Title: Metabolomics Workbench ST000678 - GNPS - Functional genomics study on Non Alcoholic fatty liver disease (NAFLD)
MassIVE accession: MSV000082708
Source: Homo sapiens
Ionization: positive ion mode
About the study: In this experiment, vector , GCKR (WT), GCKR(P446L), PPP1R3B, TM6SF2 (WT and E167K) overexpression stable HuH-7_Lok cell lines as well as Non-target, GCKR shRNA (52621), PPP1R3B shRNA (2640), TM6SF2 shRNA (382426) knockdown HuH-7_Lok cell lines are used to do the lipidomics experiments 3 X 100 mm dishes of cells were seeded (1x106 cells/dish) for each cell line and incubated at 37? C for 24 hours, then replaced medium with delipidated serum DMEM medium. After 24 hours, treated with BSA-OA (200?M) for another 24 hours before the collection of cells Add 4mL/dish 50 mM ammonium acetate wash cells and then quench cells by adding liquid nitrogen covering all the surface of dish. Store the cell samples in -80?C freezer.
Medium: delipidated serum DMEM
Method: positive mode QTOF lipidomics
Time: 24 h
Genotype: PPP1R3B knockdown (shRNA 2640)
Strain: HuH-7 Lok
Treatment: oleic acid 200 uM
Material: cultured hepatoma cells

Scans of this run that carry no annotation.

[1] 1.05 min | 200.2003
peak_mz	Rel. Int.
54.9880	0.047
71.9518	0.023
88.0778	0.032
98.9758	1.000
99.0123	0.013
102.0927	0.022
140.0005	0.227
158.1368	0.011
158.9952	0.103
159.0319	0.112
200.1991	0.631

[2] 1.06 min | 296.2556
peak_mz	Rel. Int.
121.0296	0.031
149.0228	1.000
205.0843	0.161
279.1585	0.213
296.2562	0.077

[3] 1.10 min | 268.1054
peak_mz	Rel. Int.
84.0797	0.070
98.9848	0.527
125.1055	0.057
136.0607	0.920
142.0897	0.057
143.1517	0.138
152.1059	0.100
156.0486	0.070
169.0924	0.058
191.1601	0.075
209.1620	0.141
211.1156	0.125
212.1101	0.116
251.1150	0.061
251.1832	0.154
251.1968	0.104
253.1699	0.201
268.1069	1.000

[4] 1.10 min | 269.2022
peak_mz	Rel. Int.
59.0569	0.015
95.0867	0.016
109.1008	0.019
118.0696	0.027
119.0701	0.013
136.0621	0.035
137.0635	0.046
169.0862	0.041
183.0953	0.087
184.1129	0.034
211.1243	0.547
226.1455	1.000
227.1505	0.041
233.1846	0.017
251.1929	0.037
251.2131	0.018
252.1998	0.029
269.2018	0.662

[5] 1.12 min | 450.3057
peak_mz	Rel. Int.
59.0622	1.000
119.0817	0.161
261.1176	0.050
307.1555	0.299
309.2305	0.055
313.3169	0.110
337.1569	0.085
367.1865	0.030
397.3017	0.062
397.3270	0.154
415.2555	0.095
415.3152	0.221
432.3125	0.064
433.2080	0.065
433.2580	0.097
433.2778	0.097
433.2866	0.097
433.3138	0.065

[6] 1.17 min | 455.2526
peak_mz	Rel. Int.
57.0746	0.018
59.0626	0.452
88.1139	0.008
101.1042	0.007
147.1015	0.006
148.0341	0.036
175.1351	0.009
245.2095	0.014
246.2087	0.018
411.1664	0.019
414.2115	0.032
414.2452	0.087
414.2718	0.019
420.3134	0.014
438.3485	0.097
455.2537	1.000

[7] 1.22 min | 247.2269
peak_mz	Rel. Int.
57.0791	0.786
75.0506	0.258
89.0628	0.468
107.0683	0.952
128.0354	0.449
159.0835	1.000
169.9633	0.258
230.1442	0.751

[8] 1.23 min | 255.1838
peak_mz	Rel. Int.
85.0986	0.014
126.0890	0.014
127.0834	0.015
169.0909	0.028
170.0943	0.036
172.9824	0.023
183.0936	0.115
184.1034	0.023
196.0945	0.014
197.1055	0.437
211.1200	0.036
212.1301	1.000
225.1378	0.016
226.1363	0.024
226.1492	0.034
237.1785	0.027
240.1507	0.030
255.1859	0.579

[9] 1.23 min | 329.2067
peak_mz	Rel. Int.
59.0643	0.011
95.0833	0.023
98.9834	0.097
174.9892	0.076
211.1989	0.015
224.0721	0.024
225.0531	0.020
250.9961	0.025
252.9975	0.070
253.0254	0.017
256.1648	0.044
268.2650	0.585
270.1202	0.013
288.0143	0.018
312.1451	0.014
312.1638	0.028
312.2211	0.032
329.2082	1.000

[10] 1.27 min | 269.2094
peak_mz	Rel. Int.
125.1016	0.015
133.1035	0.008
137.0624	0.051
143.1560	0.008
150.0252	0.008
166.9557	0.028
167.1186	0.033
184.0939	0.012
185.0872	0.012
185.1083	0.012
186.9989	0.013
210.1701	0.010
211.1241	0.023
226.1449	0.014
227.1181	0.026
251.2019	0.031
252.2033	0.011
269.2083	1.000

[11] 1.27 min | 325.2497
peak_mz	Rel. Int.
59.0630	0.559
84.0810	0.213
88.1146	0.464
143.0790	0.487
149.0191	0.853
150.0226	0.214
176.1030	0.579
201.9622	0.248
205.0921	1.000
206.1072	0.251
223.1205	0.348
242.1824	0.272
280.1479	0.341
280.1655	0.856
280.9832	0.586
283.0988	0.196
284.1732	0.196
308.2262	0.204

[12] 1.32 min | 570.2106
peak_mz	Rel. Int.
105.0344	0.045
227.1996	0.076
385.1971	0.010
431.1474	1.000
479.9511	0.012
517.2888	0.012
553.1779	0.025
553.1972	0.050
553.3831	0.032

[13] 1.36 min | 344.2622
peak_mz	Rel. Int.
98.9846	0.088
153.0662	0.036
174.9902	0.069
177.0889	0.043
215.0245	0.061
233.0378	0.034
250.9983	0.074
251.0496	0.038
255.2126	0.066
303.1433	0.071
309.2458	0.044
309.2786	0.052
327.0076	0.177
327.0789	1.000
327.1957	0.035
327.2128	0.031
327.2356	0.040
344.2615	0.687

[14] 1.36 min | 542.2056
peak_mz	Rel. Int.
161.9956	0.012
215.1414	0.017
223.0502	0.041
271.2051	0.019
279.1138	0.030
297.1236	0.036
308.0094	0.008
335.1765	0.035
353.1884	0.025
354.0511	0.020
371.2276	0.024
384.0424	0.010
430.0816	0.039
440.1040	0.017
483.2423	0.010
486.1433	0.148
525.3967	0.033
542.2065	1.000

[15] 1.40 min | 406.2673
peak_mz	Rel. Int.
149.0476	0.044
168.1694	0.037
168.1789	0.035
207.0316	0.076
223.0606	0.166
265.0224	0.021
281.0460	0.098
297.0835	0.048
332.2034	0.032
333.1005	0.075
350.2160	0.026
360.2344	0.082
371.1020	0.020
371.2697	0.022
378.2448	0.081
389.1139	0.108
389.1571	0.092
406.2694	1.000

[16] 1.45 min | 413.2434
peak_mz	Rel. Int.
59.0630	1.000
133.0656	0.615
223.0839	0.080
271.1666	0.132
279.1265	0.134
301.1357	0.449
372.0135	0.052
395.2439	0.427
395.3066	0.107

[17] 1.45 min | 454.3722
peak_mz	Rel. Int.
71.0846	0.027
85.1017	0.020
89.0593	0.055
133.0838	0.077
177.1079	0.042
185.1880	0.029
199.2080	0.035
221.1361	0.026
243.2284	0.044
283.1766	0.216
287.2440	0.036
287.2618	0.024
313.2639	0.092
313.2794	0.066
413.2574	0.093
419.2505	0.029
437.3429	0.763
454.3684	1.000

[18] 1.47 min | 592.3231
peak_mz	Rel. Int.
89.0591	0.038
119.0845	0.173
133.0657	0.028
135.0835	0.007
178.1268	0.013
279.1211	0.029
292.2526	0.038
293.2330	0.011
314.3463	0.017
413.2017	0.085
427.1831	0.013
518.3338	0.022
533.2533	0.007
533.2794	0.007
547.2707	0.213
575.3013	0.031
575.4045	0.289
592.3267	1.000

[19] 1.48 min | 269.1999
peak_mz	Rel. Int.
93.0566	0.051
109.0972	0.028
137.0604	0.054
143.1503	0.023
166.9572	0.025
167.0755	0.028
171.0823	0.040
183.0901	0.049
184.0982	1.000
185.1055	0.326
210.1556	0.042
211.1158	0.032
213.1310	0.069
226.1399	0.022
227.1418	0.037
239.1497	0.030
252.1859	0.054
269.1981	0.826

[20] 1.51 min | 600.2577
peak_mz	Rel. Int.
59.0630	0.113
89.0609	0.021
133.0840	0.053
177.1124	0.034
221.1370	0.014
265.1655	0.008
327.1980	0.011
371.2197	0.006
371.2379	0.007
397.2426	0.007
415.2533	0.242
583.4420	0.041
598.3395	0.007
598.3664	0.009
598.5464	0.007
600.2587	1.000

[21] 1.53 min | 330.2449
peak_mz	Rel. Int.
83.0905	0.022
91.0556	0.409
95.0847	0.028
98.9849	0.025
149.0235	0.594
205.0854	0.245
217.1935	0.026
226.2516	0.117
239.0733	0.022
241.1965	0.033
267.2062	0.031
284.2358	0.108
295.0961	0.033
295.2206	0.025
313.1422	0.588
313.2100	0.068
313.2288	0.056
330.2432	1.000

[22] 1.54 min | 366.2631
peak_mz	Rel. Int.
88.0765	0.022
88.1130	1.000
133.0927	0.013
195.1183	0.018
279.0938	0.038
348.2877	0.032
349.2037	0.011
349.2940	0.114
366.2632	0.385

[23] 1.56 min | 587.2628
peak_mz	Rel. Int.
59.0596	0.019
273.1752	0.025
542.2031	0.321
552.3615	0.009
587.2565	1.000

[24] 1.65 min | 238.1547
peak_mz	Rel. Int.
59.0493	0.015
60.0472	0.010
84.0830	0.293
112.0515	0.056
127.0842	0.052
136.0541	0.046
137.0693	0.031
154.0917	0.163
165.1350	0.034
180.1057	0.088
196.1101	0.143
196.1446	0.362
196.9204	0.074
220.0557	0.059
220.0808	0.059
221.1311	0.254
221.1526	0.147
238.1516	1.000

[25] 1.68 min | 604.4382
peak_mz	Rel. Int.
104.1065	0.010
133.0830	0.021
149.0199	0.012
177.1207	0.016
305.2498	0.116
326.2563	0.011
326.2849	0.015
417.2602	0.019
429.2265	0.013
441.3170	0.026
447.2477	0.017
455.3191	0.017
544.3352	0.066
546.3535	0.070
562.2297	0.051
587.4202	0.097
587.4364	0.054
604.4413	1.000

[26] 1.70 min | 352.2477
peak_mz	Rel. Int.
59.0640	0.093
74.0989	1.000
121.0153	0.038
149.0221	0.113
165.1073	0.059
194.1194	0.155
198.1319	0.065
223.1626	0.104
269.1086	0.057
269.1676	0.076
293.1761	0.370
294.1747	0.020
310.1738	0.041
311.1517	0.245
334.2896	0.106
335.1275	0.063
335.2099	0.127
335.2812	0.254

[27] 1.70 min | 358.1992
peak_mz	Rel. Int.
55.0637	0.032
88.1128	0.035
91.0549	0.031
205.0857	0.057
228.1013	0.080
229.0477	0.048
256.9638	0.501
265.0581	0.026
297.3015	0.037
313.1476	0.028
316.9820	0.047
323.3029	0.038
341.0926	1.000
341.1892	0.069
341.2659	0.059
341.2991	0.138
341.3378	0.089
358.1963	0.040

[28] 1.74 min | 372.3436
peak_mz	Rel. Int.
59.0635	0.021
88.1178	0.015
105.0690	0.022
111.1175	0.028
133.0616	0.074
159.1149	0.075
205.1206	0.057
233.1502	0.034
283.2630	0.775
309.1872	0.016
309.1940	0.021
331.2275	0.026
354.2287	0.026
355.1079	0.130
355.1718	0.013
355.1939	0.082
355.2676	0.029
372.3433	1.000

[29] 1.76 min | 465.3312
peak_mz	Rel. Int.
59.0638	0.230
179.0595	0.013
197.0733	0.005
220.1209	0.025
223.1486	0.015
235.1513	0.058
301.1363	0.055
301.1602	0.008
317.1256	0.009
331.1342	0.018
405.1581	0.020
420.2786	0.030
465.3304	1.000

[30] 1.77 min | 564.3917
peak_mz	Rel. Int.
119.0865	0.065
133.0627	0.042
140.0804	0.011
157.0967	0.014
233.0989	0.014
263.1290	0.010
275.1114	0.020
275.1302	0.012
279.1275	0.076
286.3159	0.051
292.1524	0.016
413.1971	0.167
504.1653	0.014
529.2389	0.011
547.2679	0.276
547.3433	0.031
547.3678	0.065
564.3917	1.000

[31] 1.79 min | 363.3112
peak_mz	Rel. Int.
59.0644	0.194
89.0630	0.289
124.0848	0.047
133.0804	0.048
133.0914	0.170
177.1123	0.084
195.1234	1.000
197.1043	0.118
242.9834	0.164
251.0473	0.333
271.3025	0.138
281.1733	0.279
281.1900	0.070
303.0240	0.110
321.2256	0.075
322.2029	0.075
328.2626	0.057
346.2648	0.313

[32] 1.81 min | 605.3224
peak_mz	Rel. Int.
59.0618	0.113
301.1663	0.014
545.3363	0.012
588.3309	0.013
588.3771	0.006
588.4028	0.013
605.3218	1.000

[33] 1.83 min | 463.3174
peak_mz	Rel. Int.
59.0623	0.579
101.1117	0.089
117.0678	0.077
147.0703	0.108
314.2836	0.252
343.1921	1.000
343.2029	0.676
344.2042	0.176
383.3116	0.232
385.3745	0.105
403.1412	0.107
403.1993	0.536
428.3034	0.663
430.1145	0.111
446.1111	0.250
446.2021	0.075
446.2864	0.388
446.3124	0.075

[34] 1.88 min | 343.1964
peak_mz	Rel. Int.
59.0629	0.067
88.1153	0.044
105.0379	0.057
121.0735	0.027
127.0549	0.028
129.0720	0.102
163.0715	0.087
163.0803	0.044
207.0773	0.196
207.0870	0.027
223.1127	0.070
256.1551	0.075
298.2763	0.021
301.1458	0.201
301.1780	0.054
302.1465	1.000
325.1574	0.193
326.9982	0.101

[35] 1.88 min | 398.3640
peak_mz	Rel. Int.
59.0616	0.031
81.0697	0.010
83.0865	0.017
88.1126	0.025
129.0562	0.017
247.1206	0.009
309.2757	0.561
309.7649	0.007
381.2558	0.029
381.3316	0.022
398.3597	1.000

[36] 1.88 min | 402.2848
peak_mz	Rel. Int.
57.0732	0.044
111.0413	0.045
135.0804	0.139
137.0949	0.083
163.0745	0.157
167.1082	0.066
181.0844	0.230
195.1002	0.086
209.0795	1.000
213.1098	0.097
227.1265	0.051
241.1079	0.634
255.1235	0.142
267.1165	0.068
282.1817	0.052
343.1878	0.147
353.2296	0.576
385.2580	0.569

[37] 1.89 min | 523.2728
peak_mz	Rel. Int.
59.0627	0.204
86.0986	0.007
104.1084	0.016
105.1144	0.015
109.0741	0.007
124.9946	0.010
184.0724	0.132
184.1633	0.007
185.0740	0.019
340.2958	0.028
394.3483	0.044
463.1393	0.014
463.2304	0.014
505.3400	0.073
521.6010	0.008
523.2701	1.000

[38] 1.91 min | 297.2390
peak_mz	Rel. Int.
59.0632	0.020
122.0322	0.033
135.1146	0.013
149.0236	1.000
150.0265	0.914
152.0711	0.014
154.0898	0.014
205.0894	0.106
206.0890	0.234
214.1621	0.040
239.1584	0.013
255.1389	0.014
255.1626	0.023
279.2408	0.019
280.1630	0.461
280.2359	0.014
280.2614	0.042
297.2380	0.486

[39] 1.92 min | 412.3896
peak_mz	Rel. Int.
59.0626	0.340
86.0694	0.007
88.1097	0.007
102.1306	0.005
352.3135	0.024
377.2051	0.010
395.2752	0.045
395.3542	0.025
412.3910	1.000

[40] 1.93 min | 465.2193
peak_mz	Rel. Int.
59.0625	0.616
119.0865	0.059
186.9925	0.076
197.0745	0.093
220.1244	0.270
223.1465	0.047
225.0725	0.050
235.1485	1.000
237.1571	0.238
281.1138	0.109
301.1413	0.161
331.1462	0.536
405.2343	0.176
430.2633	0.082
448.1312	0.050
448.2426	0.216
448.3224	0.141
465.2256	0.501

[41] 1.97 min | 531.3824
peak_mz	Rel. Int.
119.0853	0.006
122.0714	0.103
123.0743	0.024
124.0741	0.006
409.2967	0.027
410.2942	0.112
531.3763	1.000

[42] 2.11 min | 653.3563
peak_mz	Rel. Int.
59.0635	0.015
123.0917	1.000
283.1152	0.011
309.2758	0.011
311.1154	0.011
313.1152	0.023
369.1737	0.015
375.2214	0.016
393.0869	0.038
541.1573	0.011
571.2047	0.015
571.2266	0.012
597.2368	0.164
636.4232	0.032

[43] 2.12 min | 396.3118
peak_mz	Rel. Int.
93.0720	0.131
133.0984	0.141
175.1496	0.128
189.1615	0.133
195.1224	0.511
196.1268	0.599
197.1276	0.590
203.1719	0.201
213.1582	0.170
245.2257	0.192
269.2306	0.460
287.2357	0.489
295.1969	0.329
305.2482	0.225
361.2817	0.110
379.2880	0.759
379.3331	1.000
396.3142	0.903

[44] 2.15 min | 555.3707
peak_mz	Rel. Int.
122.0713	0.189
126.0350	0.023
301.1435	0.024
420.1841	0.006
421.1992	0.025
434.3123	0.256
553.6086	0.011
555.3706	1.000

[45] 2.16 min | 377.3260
peak_mz	Rel. Int.
59.0647	0.063
89.0627	0.161
99.0948	0.051
107.0920	0.036
133.0849	0.200
151.0989	0.064
160.9907	0.066
195.1194	0.693
217.0529	0.184
235.0543	0.026
256.9630	1.000
261.0424	0.207
279.1114	0.029
294.2195	0.059
295.1821	0.030
295.2021	0.074
316.9902	0.077
359.2687	0.033

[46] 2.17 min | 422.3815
peak_mz	Rel. Int.
70.0692	0.010
84.0829	0.011
89.0575	0.026
113.1350	0.013
149.0229	0.108
157.0898	0.020
175.1154	0.011
195.1231	0.055
195.1428	0.017
255.2347	0.107
275.1242	0.026
377.3261	0.031
404.2372	0.024
405.2749	0.032
405.3078	0.048
405.3332	0.032
405.3644	0.024
422.3828	1.000

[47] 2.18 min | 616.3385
peak_mz	Rel. Int.
86.0717	0.132
86.0966	0.039
213.1077	0.006
352.1639	0.030
453.3560	0.052
556.2528	0.010
599.4021	0.015
599.4412	0.040
616.3345	1.000

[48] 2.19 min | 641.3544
peak_mz	Rel. Int.
109.0741	0.011
111.0908	0.584
581.1835	0.079
581.2344	0.011
641.3564	1.000

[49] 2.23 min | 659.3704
peak_mz	Rel. Int.
59.0649	0.008
87.0564	0.051
87.0673	0.009
128.1187	0.006
129.1013	0.370
129.1326	0.038
129.1429	0.015
301.1362	0.036
380.1721	0.020
381.2407	0.010
553.2589	0.010
599.0825	0.025
599.1187	0.006
599.3969	0.012
599.4659	0.031
659.3764	1.000

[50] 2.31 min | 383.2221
peak_mz	Rel. Int.
81.0724	0.018
104.9879	0.021
119.0864	0.224
133.1060	0.051
135.0189	0.034
147.0843	0.039
147.1136	0.066
163.1441	0.019
211.0488	0.045
215.0825	0.024
285.2701	0.019
300.1816	0.026
301.1416	1.000
301.2073	0.496
323.2440	0.040
327.1320	0.053
353.1891	0.028
365.3314	0.091

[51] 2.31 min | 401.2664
peak_mz	Rel. Int.
57.0734	0.014
107.0899	0.011
109.0649	0.011
109.0700	0.019
258.9250	0.017
281.2141	0.012
300.1804	0.050
311.2897	0.037
312.3003	0.232
319.1166	0.026
319.1594	0.029
340.9763	0.026
341.0956	0.020
360.1722	0.024
360.1925	0.058
383.2522	0.014
384.2207	0.011
401.2664	1.000

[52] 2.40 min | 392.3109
peak_mz	Rel. Int.
71.0881	0.012
113.0624	0.016
113.1340	0.008
149.0225	0.308
150.0256	0.147
167.0321	0.056
168.0386	0.022
205.0858	0.055
261.1423	0.014
262.1484	0.010
279.1570	0.084
280.1648	0.016
309.1598	0.059
310.1687	0.026
357.2171	0.008
357.2731	0.020
375.3068	0.033
392.3098	1.000

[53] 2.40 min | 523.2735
peak_mz	Rel. Int.
59.0637	0.128
132.0106	0.007
184.0708	0.009
211.0953	0.014
235.1454	0.024
245.1943	0.015
327.1994	0.006
331.1510	0.072
403.1603	0.045
403.1835	0.038
403.2244	0.135
463.2682	0.027
463.3032	0.068
487.3323	0.014
523.2729	1.000

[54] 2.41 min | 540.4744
peak_mz	Rel. Int.
89.0600	0.102
133.0850	0.229
177.1118	0.114
221.1397	0.031
239.1483	0.033
283.1749	0.034
327.2010	1.000
523.4188	0.254

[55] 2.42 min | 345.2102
peak_mz	Rel. Int.
59.0610	0.022
110.9777	0.018
155.0289	0.071
230.1006	0.026
252.0501	0.045
262.9812	0.019
285.0712	0.039
285.1701	0.176
295.2220	0.054
327.2151	0.031
327.2419	0.052
327.3000	0.083
328.0070	0.083
328.0812	0.483
328.1964	0.062
328.3126	0.042
329.0073	0.031
345.2146	1.000

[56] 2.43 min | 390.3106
peak_mz	Rel. Int.
111.0989	0.045
149.0217	0.207
167.0323	0.069
307.1446	0.038
313.1424	0.076
319.2921	0.125
319.3117	0.038
336.3247	0.309
337.2727	0.039
337.3038	0.039
349.0695	0.040
354.3382	0.061
355.2739	0.242
355.3126	0.040
372.3272	0.062
373.2393	0.062
373.3085	0.124
390.3092	1.000

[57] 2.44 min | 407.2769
peak_mz	Rel. Int.
129.1015	0.048
129.1344	0.032
149.0242	0.084
167.0323	0.032
207.0325	0.041
262.1256	0.063
264.1246	0.046
279.1482	0.030
301.1457	0.093
306.2352	0.061
323.2088	0.038
325.2012	0.045
333.1897	0.142
333.2108	0.047
336.3298	0.046
389.2793	0.066
390.3101	0.082
407.2809	1.000

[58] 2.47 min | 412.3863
peak_mz	Rel. Int.
58.0694	0.015
59.0633	0.278
88.1125	0.047
97.1005	0.015
100.1162	0.017
101.0653	0.010
105.0296	0.010
311.2515	0.074
311.2942	0.095
316.3289	0.027
327.2206	0.061
371.1635	0.097
376.3170	0.645
377.2897	0.029
394.3659	0.017
395.2135	0.030
395.3286	0.030
412.3905	1.000

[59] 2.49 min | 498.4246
peak_mz	Rel. Int.
89.0605	0.027
133.0851	0.037
134.0888	0.032
135.0892	0.013
177.1115	0.017
178.1181	0.013
179.1178	0.022
241.1544	0.008
283.1751	0.100
284.1780	0.154
285.1809	0.178
372.9698	0.041
457.1362	0.013
463.3506	0.019
480.3863	0.011
481.3944	0.117
481.4214	0.022
498.4246	1.000

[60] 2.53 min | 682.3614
peak_mz	Rel. Int.
525.1757	0.019
581.2368	0.101
637.3028	0.184
682.3624	1.000
